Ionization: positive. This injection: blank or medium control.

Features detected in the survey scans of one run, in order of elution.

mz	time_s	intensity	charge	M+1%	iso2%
127.075	975	1.1e4	-	-	-
135.080	975	8.1e3	-	-	-
122.081	978	1.1e5	-	-	-
159.121	978	1.3e4	-	-	-
227.200	978	1.2e4	-	-	-
171.120	978	1.0e4	-	-	-
177.148	978	7.9e3	-	-	-
140.071	980	1.4e4	-	-	-
286.237	980	9.9e3	-	-	-
296.052	980	9.1e3	-	-	-
120.066	980	8.5e3	-	-	-
160.901	980	7.9e3	-	-	-
87.067	980	7.5e3	-	-	-
164.921	980	7.0e3	-	-	-
118.123	982	4.6e4	-	-	-
119.040	982	4.3e4	-	-	-
194.118	982	4.2e4	-	-	-
124.043	982	1.7e4	-	-	-
119.084	982	1.6e4	-	-	-
119.060	982	1.0e4	-	-	-
388.253	982	9.3e3	-	-	-
192.102	982	7.3e3	-	-	-
179.118	984	1.1e4	-	-	-
202.963	984	1.1e4	-	-	-
163.075	984	1.0e4	-	-	-
134.118	984	9.1e3	-	-	-
127.061	988	9.5e4	-	-	-
123.081	988	3.4e4	-	-	-
154.049	988	1.0e4	-	-	-
166.975	988	8.6e3	-	-	-
100.112	990	1.1e5	-	-	-
176.139	990	1.2e4	-	-	-
115.076	990	1.0e4	-	-	-
365.206	990	9.9e3	-	-	-
224.908	990	8.9e3	-	-	-
296.258	990	8.6e3	-	-	-
122.099	990	8.6e3	-	-	-
118.082	992	2.6e4	-	-	-
159.157	992	1.1e4	-	-	-
114.055	992	1.1e4	-	-	-
